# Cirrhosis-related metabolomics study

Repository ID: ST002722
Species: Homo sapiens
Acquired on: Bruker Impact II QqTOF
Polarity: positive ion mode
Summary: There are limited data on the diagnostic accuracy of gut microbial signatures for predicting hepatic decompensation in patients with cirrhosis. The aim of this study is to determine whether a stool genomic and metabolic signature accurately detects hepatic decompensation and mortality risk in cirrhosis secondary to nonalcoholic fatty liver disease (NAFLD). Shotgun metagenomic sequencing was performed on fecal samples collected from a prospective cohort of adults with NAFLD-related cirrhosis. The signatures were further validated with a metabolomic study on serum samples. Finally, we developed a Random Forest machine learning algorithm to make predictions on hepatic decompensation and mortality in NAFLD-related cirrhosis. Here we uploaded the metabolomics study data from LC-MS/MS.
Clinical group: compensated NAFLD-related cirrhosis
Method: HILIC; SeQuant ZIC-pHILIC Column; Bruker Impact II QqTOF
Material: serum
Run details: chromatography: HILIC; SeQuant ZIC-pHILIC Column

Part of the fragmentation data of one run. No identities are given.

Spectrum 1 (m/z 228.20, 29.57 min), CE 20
strong (>30%): 109.11 95.09 83.09 81.07 67.06

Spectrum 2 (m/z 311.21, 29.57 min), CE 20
strong (>30%): 311.21 91.06 69.07

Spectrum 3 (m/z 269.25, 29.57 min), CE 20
strong (>30%): 251.99 250.99 242.00 223.98

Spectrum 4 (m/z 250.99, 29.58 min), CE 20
strong (>30%): 251.00 241.99 223.98

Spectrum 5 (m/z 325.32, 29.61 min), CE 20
strong (>30%): 311.30

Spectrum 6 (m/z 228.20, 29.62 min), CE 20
strong (>30%): 109.11 97.11 95.09 83.09 81.08 69.07

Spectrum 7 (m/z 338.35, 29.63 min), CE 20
strong (>30%): 338.35

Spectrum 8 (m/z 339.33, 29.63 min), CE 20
strong (>30%): 325.32 307.27

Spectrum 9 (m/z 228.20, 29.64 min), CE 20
strong (>30%): 175.15 109.11 95.09 83.09 81.07 67.06

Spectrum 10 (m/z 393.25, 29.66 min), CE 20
strong (>30%): 149.03

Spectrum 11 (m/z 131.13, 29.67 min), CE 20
strong (>30%): 86.10 73.07

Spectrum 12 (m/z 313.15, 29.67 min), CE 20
strong (>30%): 297.29 95.09 91.06
medium (5-30%): 279.24 223.12 109.11

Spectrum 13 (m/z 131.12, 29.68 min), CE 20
strong (>30%): 73.07

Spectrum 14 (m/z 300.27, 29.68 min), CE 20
strong (>30%): 95.09

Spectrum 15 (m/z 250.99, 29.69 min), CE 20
strong (>30%): 250.99 241.99 223.98 196.97

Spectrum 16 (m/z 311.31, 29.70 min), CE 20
strong (>30%): 311.21 297.28 95.09 91.06

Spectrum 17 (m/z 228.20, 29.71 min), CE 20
strong (>30%): 109.11 97.11 95.09 83.09 81.07 67.06

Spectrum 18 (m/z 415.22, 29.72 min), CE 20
strong (>30%): 119.09

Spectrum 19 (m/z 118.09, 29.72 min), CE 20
strong (>30%): 72.08

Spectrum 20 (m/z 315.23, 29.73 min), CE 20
strong (>30%): 315.24 297.29 279.24 149.03 91.06

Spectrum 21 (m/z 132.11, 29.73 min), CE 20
strong (>30%): 86.10 73.07

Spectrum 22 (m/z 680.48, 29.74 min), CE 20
strong (>30%): 664.47 663.46
medium (5-30%): 607.40

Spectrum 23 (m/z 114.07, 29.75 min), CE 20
strong (>30%): 114.07

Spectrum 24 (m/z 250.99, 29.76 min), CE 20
strong (>30%): 250.99 241.99 223.98 196.97

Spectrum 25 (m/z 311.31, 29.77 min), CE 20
strong (>30%): 311.21 297.29 91.06

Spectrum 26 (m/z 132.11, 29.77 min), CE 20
strong (>30%): 73.07

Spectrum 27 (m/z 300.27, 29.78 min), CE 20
strong (>30%): 283.27

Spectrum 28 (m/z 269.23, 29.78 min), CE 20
strong (>30%): 250.99 241.99 223.98
medium (5-30%): 251.99 95.09

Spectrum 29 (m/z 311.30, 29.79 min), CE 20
strong (>30%): 311.21 279.24 95.09 91.06 81.07

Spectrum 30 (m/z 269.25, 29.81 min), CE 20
strong (>30%): 250.99 241.99 223.98
medium (5-30%): 251.99 81.07

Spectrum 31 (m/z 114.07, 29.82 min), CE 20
strong (>30%): 114.07

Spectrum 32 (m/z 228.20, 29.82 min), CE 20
strong (>30%): 109.11 95.09 81.07 67.06
medium (5-30%): 83.09

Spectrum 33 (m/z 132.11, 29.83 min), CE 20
strong (>30%): 73.07
medium (5-30%): 86.10

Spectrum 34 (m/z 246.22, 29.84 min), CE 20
strong (>30%): 246.21

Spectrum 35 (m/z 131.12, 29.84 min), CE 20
strong (>30%): 86.10 73.07

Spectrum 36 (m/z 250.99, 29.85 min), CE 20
strong (>30%): 250.99 241.99 223.98 196.97

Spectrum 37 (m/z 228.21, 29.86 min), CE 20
strong (>30%): 109.11 97.11 95.09 83.09 81.07 69.07
medium (5-30%): 67.06

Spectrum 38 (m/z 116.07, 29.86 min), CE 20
strong (>30%): 72.08

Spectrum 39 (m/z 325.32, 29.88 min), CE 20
strong (>30%): 311.30

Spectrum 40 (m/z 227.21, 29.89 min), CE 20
strong (>30%): 175.15 109.11 95.09 83.09 81.07 69.07 67.06

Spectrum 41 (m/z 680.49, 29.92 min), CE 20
strong (>30%): 664.47 663.46
medium (5-30%): 607.40

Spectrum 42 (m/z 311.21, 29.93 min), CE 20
strong (>30%): 91.06

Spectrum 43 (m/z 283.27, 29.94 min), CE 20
strong (>30%): 71.09

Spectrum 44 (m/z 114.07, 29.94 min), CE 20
strong (>30%): 114.07

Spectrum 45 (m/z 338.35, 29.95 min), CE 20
strong (>30%): 338.35

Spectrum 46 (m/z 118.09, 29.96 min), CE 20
strong (>30%): 72.09

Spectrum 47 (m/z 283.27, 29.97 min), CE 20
strong (>30%): 95.09

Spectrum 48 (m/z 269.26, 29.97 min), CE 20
strong (>30%): 250.99 241.99 223.98
medium (5-30%): 251.99 95.09

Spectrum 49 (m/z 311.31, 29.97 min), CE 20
strong (>30%): 311.21 297.28 149.03 95.09 91.06

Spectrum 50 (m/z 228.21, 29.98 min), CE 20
strong (>30%): 109.11 95.09 83.09 81.07 67.06
medium (5-30%): 175.15

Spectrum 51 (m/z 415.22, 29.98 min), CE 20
strong (>30%): 119.09

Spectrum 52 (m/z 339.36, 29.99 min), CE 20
strong (>30%): 325.32

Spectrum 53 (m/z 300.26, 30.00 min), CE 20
strong (>30%): 283.27 265.22 71.09

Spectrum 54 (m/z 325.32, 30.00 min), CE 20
strong (>30%): 311.30 293.26

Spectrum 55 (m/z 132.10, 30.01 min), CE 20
strong (>30%): 86.10 73.07

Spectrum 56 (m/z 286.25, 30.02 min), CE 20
strong (>30%): 251.21

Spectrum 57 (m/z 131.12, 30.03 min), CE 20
strong (>30%): 86.10 73.07

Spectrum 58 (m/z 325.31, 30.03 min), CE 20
strong (>30%): 311.30

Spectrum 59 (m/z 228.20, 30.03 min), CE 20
strong (>30%): 109.11 97.11 95.09 83.09 81.07 67.06

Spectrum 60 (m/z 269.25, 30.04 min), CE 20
strong (>30%): 250.99 241.99 223.98
medium (5-30%): 251.99 69.07
